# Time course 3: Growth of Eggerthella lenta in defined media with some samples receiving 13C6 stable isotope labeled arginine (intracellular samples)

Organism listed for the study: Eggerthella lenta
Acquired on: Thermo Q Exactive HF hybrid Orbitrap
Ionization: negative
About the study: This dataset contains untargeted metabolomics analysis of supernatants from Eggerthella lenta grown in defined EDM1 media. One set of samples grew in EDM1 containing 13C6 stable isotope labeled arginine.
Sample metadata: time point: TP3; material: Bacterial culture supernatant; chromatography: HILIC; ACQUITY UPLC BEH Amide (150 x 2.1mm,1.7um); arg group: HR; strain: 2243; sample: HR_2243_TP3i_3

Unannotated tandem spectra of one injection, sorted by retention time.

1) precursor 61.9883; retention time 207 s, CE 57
      M/Z      Int.
  61.9883       999

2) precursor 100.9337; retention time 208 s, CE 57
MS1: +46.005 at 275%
      M/Z      Int.
  84.9512       999
  82.1175       770

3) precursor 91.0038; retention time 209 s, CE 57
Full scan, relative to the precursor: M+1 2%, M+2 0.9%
      M/Z      Int.
  59.1281       999

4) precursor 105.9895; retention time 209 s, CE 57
      M/Z      Int.
  59.9964       999
 105.9895       122
  61.4045        52
  51.4147        49
  51.6969        47
  93.9733        47
  91.2225        44
  77.2474        43
  72.8201        40

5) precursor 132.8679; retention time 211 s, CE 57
      M/Z      Int.
 132.8679       999
 115.9209        37
  87.8950        21

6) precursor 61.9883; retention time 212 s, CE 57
      M/Z      Int.
  61.9883       999

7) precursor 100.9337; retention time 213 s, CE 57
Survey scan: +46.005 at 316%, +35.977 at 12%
      M/Z      Int.
 100.9332       999
  94.9465       918
  90.0762       801

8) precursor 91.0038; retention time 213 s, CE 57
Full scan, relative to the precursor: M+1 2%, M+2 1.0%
      M/Z      Int.
  66.4656       999

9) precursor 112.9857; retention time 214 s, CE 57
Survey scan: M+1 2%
      M/Z      Int.
  68.9958       999
 112.9859        36

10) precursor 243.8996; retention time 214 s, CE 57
      M/Z      Int.
  61.9883       999
 243.8997       296
 197.9066       149
 151.9133        24
 204.9783        15
 212.2006        15
  74.0164        13
 114.0420        13
  99.9252        13

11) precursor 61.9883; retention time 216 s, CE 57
      M/Z      Int.
  61.9883       999

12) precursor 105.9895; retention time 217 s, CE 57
      M/Z      Int.
  59.9964       999
 105.9896       132
  53.2091        41

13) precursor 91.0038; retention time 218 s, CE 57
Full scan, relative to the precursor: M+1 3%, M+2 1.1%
      M/Z      Int.
  69.2897       999
  58.8566       917

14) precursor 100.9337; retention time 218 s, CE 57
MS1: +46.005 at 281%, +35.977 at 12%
      M/Z      Int.
  69.0231       999
  65.9756       980

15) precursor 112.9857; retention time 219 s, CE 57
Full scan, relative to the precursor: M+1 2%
      M/Z      Int.
  68.9958       999
 112.9857        43

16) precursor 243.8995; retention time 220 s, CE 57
      M/Z      Int.
  61.9883       999
 243.9002       421
 197.9066       216
  89.9258        25
 151.9133        22
 159.8603        20
  59.9983        17
  99.9258        16
  52.0223        14

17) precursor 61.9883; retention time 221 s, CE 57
      M/Z      Int.
  61.9883       999

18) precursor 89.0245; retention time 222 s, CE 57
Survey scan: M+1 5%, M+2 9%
      M/Z      Int.
  89.0245       999
  85.4520        42

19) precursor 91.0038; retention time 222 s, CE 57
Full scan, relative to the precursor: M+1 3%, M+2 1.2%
      M/Z      Int.
  63.9946       999
  51.0615       910

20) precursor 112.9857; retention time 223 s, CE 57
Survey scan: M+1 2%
      M/Z      Int.
  68.9958       999
 112.9855        36

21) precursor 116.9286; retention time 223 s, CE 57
      M/Z      Int.
  73.0295       999
 116.9286       363
  99.9258       272
  99.0088        90
 100.9262        17

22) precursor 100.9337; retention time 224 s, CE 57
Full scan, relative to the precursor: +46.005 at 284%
      M/Z      Int.
  99.9259       999
 100.9609       101
 100.9461        98
 100.9261        57
 100.9539        15
  99.9473        14

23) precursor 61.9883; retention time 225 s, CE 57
      M/Z      Int.
  61.9883       999

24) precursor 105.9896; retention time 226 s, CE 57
      M/Z      Int.
  59.9964       999
 105.9895       123
  78.0469        42
  96.7465        38
  89.5433        37
  66.8121        37

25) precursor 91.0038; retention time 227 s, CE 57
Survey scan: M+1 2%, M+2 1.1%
      M/Z      Int.
  53.1036       999
  57.7213       974
  56.5424       970
  67.8066       895

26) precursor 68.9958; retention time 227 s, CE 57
      M/Z      Int.
  68.9958       999

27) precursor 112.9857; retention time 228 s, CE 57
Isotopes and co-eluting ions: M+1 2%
      M/Z      Int.
  68.9958       999
 112.9859        42

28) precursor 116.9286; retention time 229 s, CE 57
      M/Z      Int.
  73.0295       999
 116.9286       356
  99.9258       262
  99.0088       103
 100.9259        14

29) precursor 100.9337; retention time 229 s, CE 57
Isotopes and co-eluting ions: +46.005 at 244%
      M/Z      Int.
  99.9259       999
 100.9460        87
 100.9607        75
 100.9260        72
 100.9328        16
 100.9526        12

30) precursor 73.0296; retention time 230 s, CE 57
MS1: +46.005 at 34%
      M/Z      Int.
  73.0295       999
  65.6964       101

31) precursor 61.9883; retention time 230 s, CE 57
      M/Z      Int.
  61.9883       999

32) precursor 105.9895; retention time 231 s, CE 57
      M/Z      Int.
  59.9964       999
 105.9897       102
  92.9159        37

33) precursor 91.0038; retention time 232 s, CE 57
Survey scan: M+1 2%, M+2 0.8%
      M/Z      Int.
  68.2167       999
  82.7055       760
  70.2903       712
  66.2828       660

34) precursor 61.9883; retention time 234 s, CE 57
      M/Z      Int.
  61.9883       999

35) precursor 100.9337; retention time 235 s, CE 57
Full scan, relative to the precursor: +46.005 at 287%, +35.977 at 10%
      M/Z      Int.
  82.9926       999
  63.0655       884
  71.9530       817
  81.0987       784

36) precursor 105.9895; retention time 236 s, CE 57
      M/Z      Int.
  59.9964       999
 105.9892        70
  76.3206        38
  93.4313        37

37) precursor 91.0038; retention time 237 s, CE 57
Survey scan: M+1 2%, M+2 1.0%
      M/Z      Int.
  55.7028       999
  55.4305       977
  86.0128       970
  84.8418       923

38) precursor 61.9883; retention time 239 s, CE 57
      M/Z      Int.
  61.9883       999

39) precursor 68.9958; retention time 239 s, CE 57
      M/Z      Int.
  68.9958       999
  62.2407        23

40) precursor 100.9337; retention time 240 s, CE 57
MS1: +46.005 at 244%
      M/Z      Int.
 100.9332       999
  57.9134       701

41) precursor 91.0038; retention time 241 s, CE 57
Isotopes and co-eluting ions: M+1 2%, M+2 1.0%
      M/Z      Int.
  84.1282       999

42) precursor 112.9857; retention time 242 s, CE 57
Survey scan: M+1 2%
      M/Z      Int.
  68.9958       999
 112.9856        33

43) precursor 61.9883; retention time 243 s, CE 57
      M/Z      Int.
  61.9883       999

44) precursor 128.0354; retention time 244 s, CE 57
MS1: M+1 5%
      M/Z      Int.
 128.0354       999

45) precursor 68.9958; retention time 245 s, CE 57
      M/Z      Int.
  68.9958       999
  54.9805        17
  50.4550        17
  63.3458        16
  50.7871        15

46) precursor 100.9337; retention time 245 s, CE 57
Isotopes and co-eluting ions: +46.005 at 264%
      M/Z      Int.
  83.0638       999
  85.1019       976

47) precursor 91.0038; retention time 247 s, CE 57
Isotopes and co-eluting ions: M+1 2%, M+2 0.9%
      M/Z      Int.
  63.0930       999
  57.9144       983
  59.0624       969
  54.9435       967
  73.9017       883
  66.9448       849
  86.8742       848
  71.0032       787

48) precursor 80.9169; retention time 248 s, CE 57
      M/Z      Int.
  80.9169       999

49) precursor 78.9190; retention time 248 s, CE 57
      M/Z      Int.
  78.9189       999

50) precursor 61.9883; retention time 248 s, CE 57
      M/Z      Int.
  61.9883       999

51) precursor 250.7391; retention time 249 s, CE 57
      M/Z      Int.
 250.7392       999
  78.9189       687
  80.9169       584
 219.0182        13

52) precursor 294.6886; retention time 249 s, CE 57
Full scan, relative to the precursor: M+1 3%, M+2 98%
      M/Z      Int.
 294.6887       999
  78.9189       640
  80.9169       347
 218.9821         6

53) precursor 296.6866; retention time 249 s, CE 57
      M/Z      Int.
 296.6866       999
  80.9169       825
  78.9190       397

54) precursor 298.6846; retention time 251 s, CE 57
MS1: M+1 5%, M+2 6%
      M/Z      Int.
  80.9169       999
 298.6847       804
  78.9189        62

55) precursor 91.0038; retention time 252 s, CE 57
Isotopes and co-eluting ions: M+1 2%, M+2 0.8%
      M/Z      Int.
  76.8885       999
  57.8665       956

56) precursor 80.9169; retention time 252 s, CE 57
      M/Z      Int.
  80.9169       999

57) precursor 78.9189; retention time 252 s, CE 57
      M/Z      Int.
  78.9189       999

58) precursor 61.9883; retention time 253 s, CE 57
      M/Z      Int.
  61.9883       999

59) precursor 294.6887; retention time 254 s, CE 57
      M/Z      Int.
 294.6887       999
  78.9189       681
  80.9169       399

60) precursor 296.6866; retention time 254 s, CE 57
      M/Z      Int.
 296.6866       999
  80.9169       791
  78.9189       386
